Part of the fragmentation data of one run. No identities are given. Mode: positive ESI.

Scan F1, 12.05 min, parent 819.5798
146.1245 1
171.1231 1
236.1519 2
267.1729 2
325.8823 2
339.0121 1
355.0699 2
380.3173 2
381.3194 2
505.8545 1
538.2427 3
539.2700 3
540.2619 2
549.2803 2
567.2994 2
575.2597 2
644.4095 1
733.5493 1
737.6418 2
739.6393 3
759.4881 2
775.5478 3
776.5654 2
801.5836 1
816.5566 3
817.4373 1
817.5616 6
819.5787 100

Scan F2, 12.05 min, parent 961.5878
145.0494 3
157.1257 3
192.1112 3
202.1290 3
225.0425 3
299.0574 3
359.0231 3
370.1953 3
380.1826 4
429.0879 3
479.1501 3
597.4756 3
605.3992 3
659.3581 7
660.3594 3
661.3671 4
694.3527 3
705.3458 4
742.2130 3
799.5400 3
898.5646 3
899.5861 3
901.5416 3
902.5689 3
958.5822 25
958.7495 3
959.5944 11
961.5870 100

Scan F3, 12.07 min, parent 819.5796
233.1728 2
323.1269 2
380.3114 2
402.1723 1
421.2541 2
467.2870 1
538.2563 2
539.2665 6
540.2662 2
549.2856 3
567.3042 2
568.3029 2
576.2672 1
644.3987 1
647.3817 2
707.4043 1
737.6389 2
738.6495 1
758.5349 1
775.5405 2
801.5493 2
815.5951 2
815.6689 2
816.5566 6
816.6081 3
817.5576 8
817.6642 2
819.5767 100

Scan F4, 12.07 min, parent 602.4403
133.0640 13
161.0592 37
163.0761 7
179.0691 26
189.0544 22
197.0807 8
207.0642 59
208.0683 6
225.0762 100
226.0784 13
281.1398 8
299.1490 16
321.1306 16
378.1892 7
411.2738 30
433.2571 40
434.2596 8
488.2962 8
489.3091 7
490.3129 21
491.3200 7
493.2749 14
523.4020 10
524.3976 6
545.3793 44
546.3798 8
600.4221 24
602.4388 88

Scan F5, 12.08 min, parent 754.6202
146.1147 11
236.1508 27
252.1436 18
311.2547 21
312.2614 16
339.2865 11
440.3963 12
474.3749 32
475.3745 12
488.3538 17
496.3669 12
498.3756 40
499.3830 25
500.3880 12
516.3873 27
517.3856 11
518.3881 12
520.3579 13
570.3841 26
736.6033 100
737.6070 30
739.5845 11
750.6223 11
750.6814 28
751.6609 33
752.5100 14
752.6063 98
754.6213 94

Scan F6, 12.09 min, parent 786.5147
254.1553 9
272.1604 5
282.1488 5
283.1545 4
300.1626 7
310.1471 3
318.1677 9
319.1720 4
323.1562 3
328.1533 7
329.1613 4
346.1656 26
347.1662 8
364.1768 5
502.2425 4
593.2827 3
594.2717 7
615.3679 4
666.4717 5
674.3821 5
726.4878 18
727.5018 11
782.6390 7
783.6460 9
784.4097 4
784.6013 5
784.6571 6
786.5134 100

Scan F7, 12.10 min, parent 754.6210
150.1350 9
236.1502 27
252.1428 15
253.1472 11
311.2563 16
339.2888 16
406.3335 9
409.3467 9
441.2949 13
442.3175 10
456.3714 10
474.3744 31
488.3548 10
498.3745 33
499.3784 9
500.3865 18
503.4134 9
516.3874 38
518.3939 9
570.3881 25
575.5046 10
736.6040 52
737.6126 22
738.6087 10
750.6774 23
751.6449 23
752.6057 100
754.6206 50

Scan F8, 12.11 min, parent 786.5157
254.1524 4
255.1386 3
272.1657 4
273.1513 3
282.1492 7
300.1599 14
301.1635 4
310.1432 3
318.1695 12
319.1762 4
328.1530 7
329.1622 3
346.1650 32
347.1682 9
364.1771 10
420.2370 4
554.3453 3
614.3667 8
615.3681 4
666.4752 5
674.3840 5
675.3892 3
726.4926 23
727.4964 12
728.4973 3
783.6519 3
784.6099 4
786.5126 100

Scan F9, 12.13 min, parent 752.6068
236.1513 24
252.1467 13
311.2572 13
339.2852 10
394.3309 8
406.3285 11
408.3487 20
409.3477 8
441.3012 15
442.3006 10
470.3348 8
472.3702 8
473.3845 7
474.3818 13
488.3561 12
498.3838 15
500.3930 11
514.3760 10
516.3912 14
570.3839 9
736.6104 37
737.6074 9
748.6296 8
749.5914 8
749.6727 43
750.5369 12
750.6807 31
752.6011 100

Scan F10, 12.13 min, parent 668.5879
116.0727 14
144.1032 27
161.0590 17
216.1395 14
218.1352 12
222.1344 11
238.1477 12
324.2476 31
352.2854 26
353.2903 20
356.0700 15
411.3533 12
412.3651 12
429.0872 12
430.3427 25
442.3479 29
444.3658 40
446.3809 38
459.3872 12
461.4035 12
494.3446 15
594.2342 14
610.4688 53
653.2593 25
665.5097 12
665.5858 19
666.6450 20
668.5875 100

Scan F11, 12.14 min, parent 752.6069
236.1472 44
252.1457 28
394.3347 11
406.3305 19
408.3462 60
409.3517 12
441.2942 10
456.3693 21
472.3579 11
473.3615 10
474.3803 57
475.3875 15
488.3630 33
498.3792 26
499.3779 12
502.4081 12
514.3771 26
516.3888 42
517.3900 21
736.6045 45
737.6044 30
738.6058 12
749.5217 11
749.5670 11
749.6761 71
750.5311 15
750.6746 48
752.6019 100

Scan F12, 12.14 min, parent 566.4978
95.0855 10
107.0849 12
109.0621 11
145.0990 11
146.1076 11
147.1156 15
157.1015 10
158.1092 14
159.1169 17
171.1172 26
175.1483 11
177.1587 13
183.1181 17
185.1353 22
187.1486 12
197.1337 11
201.1635 11
209.1352 13
211.1522 19
287.1374 12
310.3109 12
444.3832 15
452.4212 18
455.4524 10
474.3510 16
564.2908 15
564.5431 13
566.4935 100

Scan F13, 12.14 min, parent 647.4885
114.0905 5
165.1277 4
178.0791 5
183.1197 5
184.0979 5
193.1202 7
247.1551 5
264.2695 15
283.1733 13
296.3300 6
301.0710 5
322.2308 5
337.6662 5
346.2720 6
357.0754 7
420.1290 6
464.3218 7
475.2767 4
532.5074 6
589.3184 11
603.8906 6
630.6109 4
631.6150 5
644.4670 5
644.5432 12
645.4774 10
645.5176 10
647.4837 100

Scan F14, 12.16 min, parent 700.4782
144.1014 5
228.1397 4
236.1498 26
237.1534 4
246.1484 5
256.1335 11
274.1435 11
275.1459 4
292.1540 6
302.1408 10
320.1498 26
321.1540 6
416.2043 9
442.3537 4
445.2592 4
456.3686 8
460.3641 20
461.3694 4
474.3799 30
475.3824 18
476.2252 4
528.3279 13
529.3307 5
588.3473 12
640.4545 20
641.4579 9
698.5936 56
700.4772 100

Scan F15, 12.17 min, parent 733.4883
116.0726 10
235.0943 8
236.1487 48
237.1542 8
279.0824 8
297.1022 7
380.3168 35
381.3225 8
439.3891 13
449.2173 11
454.3513 7
455.3479 8
472.3630 37
473.3701 13
474.3780 10
482.3795 11
500.3970 56
501.4003 26
561.3377 17
562.3459 8
576.4930 8
621.3615 9
673.4670 15
720.6169 8
730.5200 12
730.5960 13
731.5495 12
733.4868 100

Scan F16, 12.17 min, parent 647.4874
171.0620 9
175.1356 10
183.1225 7
223.0630 7
231.1212 6
237.1081 8
264.2670 14
276.1315 6
280.3046 7
281.0460 7
283.1774 13
299.1166 6
300.0630 7
305.2531 6
355.0784 8
357.0712 12
358.0664 10
372.1041 6
373.0985 8
390.3658 6
589.3228 7
606.4008 5
630.6088 8
644.2179 6
644.4471 6
644.5356 7
645.4726 9
647.4852 100

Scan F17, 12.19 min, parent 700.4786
228.1375 5
236.1511 15
246.1495 3
256.1326 9
274.1447 14
292.1552 5
302.1398 10
303.1418 3
317.1765 3
320.1510 31
321.1528 5
416.2052 6
442.3518 4
460.3653 8
461.3636 3
474.3808 24
475.3821 6
476.2274 3
528.3305 19
529.3356 6
530.3315 3
588.3517 8
589.3549 4
640.4557 17
641.4586 9
642.4629 4
698.5938 38
700.4778 100

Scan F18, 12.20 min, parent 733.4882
116.0704 10
144.1015 17
146.1159 12
162.1154 10
236.1500 61
237.1533 13
279.0923 12
380.3168 58
381.3186 15
439.3912 18
449.2106 12
454.3533 28
472.3624 43
473.3596 19
474.3733 10
498.3772 11
500.3944 64
501.3990 23
509.2480 10
561.3397 47
562.3357 13
604.4538 14
621.3600 20
673.4563 12
675.4697 11
730.5476 11
731.5462 18
733.4896 100

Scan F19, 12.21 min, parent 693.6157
116.0715 8
236.1490 14
246.1510 6
256.1330 8
274.1434 9
275.1488 6
302.1378 5
320.1506 14
321.1544 6
350.2657 14
352.2857 27
353.2876 11
376.2136 4
380.3156 9
394.2206 7
411.3609 9
430.3500 5
442.3525 6
458.3901 6
460.3646 7
474.3801 12
506.3468 11
507.3481 5
619.4881 4
690.4579 5
691.4426 6
691.5100 16
693.6145 100

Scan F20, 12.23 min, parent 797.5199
118.0880 3
118.1223 3
122.0958 3
236.1519 5
237.2241 3
282.2824 3
311.2604 6
323.1241 4
380.3183 3
495.2952 25
496.2992 12
497.2966 4
498.3938 3
514.3741 8
515.3714 4
516.3907 11
517.3865 4
543.2903 9
544.2979 4
778.6175 8
779.6194 8
780.6405 4
782.6125 4
794.6251 11
795.5018 5
795.5665 5
795.6395 6
797.5169 100

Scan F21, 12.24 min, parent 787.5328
109.0968 9
128.1091 9
282.1467 8
283.1552 9
300.1603 28
301.1581 12
305.1459 10
311.2498 11
318.1750 9
328.1576 9
346.1636 23
347.1693 11
364.1683 8
504.4006 10
554.3513 8
614.3600 12
675.4084 10
705.5314 9
706.5577 8
710.4714 9
728.5211 9
784.1833 8
784.6176 11
785.1046 8
785.5909 15
785.6335 12
785.7253 10
787.5260 100

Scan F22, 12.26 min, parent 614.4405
95.0936 4
105.0709 4
119.0877 5
135.1203 7
145.1015 3
161.0957 3
185.1309 4
187.1477 3
189.1286 4
201.1622 5
239.0852 3
258.2306 4
267.2125 5
285.2267 4
287.2447 3
311.2586 19
372.1784 4
390.1881 18
446.2530 5
502.3154 33
503.3187 11
504.3156 3
595.4692 3
596.4700 3
596.5162 3
611.4578 3
612.5446 5
614.4398 100

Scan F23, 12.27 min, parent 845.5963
122.0978 4
139.0434 5
146.1256 7
199.1346 5
227.1988 7
228.2005 9
244.1578 4
273.2076 4
353.2771 3
368.2602 5
389.2473 3
503.2493 7
565.2458 6
566.2518 5
617.5056 7
653.4829 6
697.1958 4
791.5717 3
811.7230 3
841.5357 5
841.6572 9
842.1852 4
842.5888 6
842.6522 6
843.5470 9
843.6819 6
845.5958 100

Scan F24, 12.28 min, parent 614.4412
95.0893 2
105.0691 2
107.0839 2
109.1013 2
123.1185 2
146.1163 2
147.1138 2
157.0982 2
203.1822 2
309.2396 4
311.2590 4
332.2146 2
372.1760 4
390.1900 20
391.1885 3
428.2404 4
446.2498 5
502.3135 38
503.3155 11
504.3176 2
558.3715 4
612.5676 2
614.4391 100

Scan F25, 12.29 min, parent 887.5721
227.2010 11
255.0198 6
270.2209 6
297.1279 8
354.2367 7
400.9886 8
503.2563 7
531.2501 11
547.2701 11
548.2606 10
549.2510 38
550.2538 10
551.2667 7
564.2664 7
577.2482 7
591.2531 27
592.2617 16
593.2755 14
606.2809 21
607.2905 38
608.2623 29
609.2691 68
610.2722 45
611.2714 8
775.5099 7
884.6594 8
885.5854 72
887.5683 100

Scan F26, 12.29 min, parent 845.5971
146.1136 9
147.1165 3
155.0807 4
158.1253 4
212.9902 4
227.1350 4
278.1573 4
319.2244 4
426.1711 4
444.1675 4
503.2451 9
565.2432 7
587.4583 4
617.5115 5
660.9417 5
680.5272 4
791.5725 4
807.6692 5
831.4828 3
841.6422 7
842.5205 5
842.5853 5
842.6586 4
843.1542 4
843.5298 14
843.5877 5
843.6467 6
845.5943 100

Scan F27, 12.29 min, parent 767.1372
146.1171 9
236.1502 25
332.1890 23
343.1994 7
345.2125 6
361.0140 6
406.3365 8
490.3754 13
500.2874 6
500.3878 9
501.4018 8
502.4036 9
504.3872 6
530.3676 7
530.3992 7
531.3648 7
614.4429 8
615.4518 6
752.6057 12
763.5168 27
763.6393 19
763.6544 19
763.6758 22
764.5208 16
764.6375 11
765.5321 14
765.6115 11
767.1338 100

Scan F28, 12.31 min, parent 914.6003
521.2574 30
552.2726 20
565.2457 51
575.2654 19
579.2529 56
580.2682 32
581.2672 29
606.2468 27
607.2505 41
608.2672 17
634.2706 22
635.2929 29
636.4212 18
637.3006 21
639.2816 26
640.2833 44
641.2957 18
742.4427 23
799.5446 20
802.4796 17
855.5801 42
857.5958 28
885.5413 32
902.5085 16
911.5620 17
911.6277 27
912.6790 21
914.5919 100

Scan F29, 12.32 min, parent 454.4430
183.1140 7
405.3581 5
414.3517 7
422.3985 6
439.3366 5
440.4100 9
452.5194 9
454.4410 100

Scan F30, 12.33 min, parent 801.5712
122.0966 4
151.1457 4
207.1388 3
227.2002 5
228.2032 5
286.1310 3
313.2685 3
375.1037 4
429.0926 4
493.2790 5
495.3003 4
496.2916 5
516.4291 4
522.3761 4
587.4069 4
593.2769 4
745.4830 6
781.6102 4
785.6068 3
797.5184 5
797.6028 5
797.6462 9
798.5200 6
798.6336 10
798.6921 7
799.5537 5
799.6352 5
801.5687 100

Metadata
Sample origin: Cyanobacteria
Mass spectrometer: maXis
Preparation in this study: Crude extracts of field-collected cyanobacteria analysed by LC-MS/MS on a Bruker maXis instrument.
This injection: method: maXis LC-MS/MS; material: field-collected marine cyanobacteria crude extract
Dataset: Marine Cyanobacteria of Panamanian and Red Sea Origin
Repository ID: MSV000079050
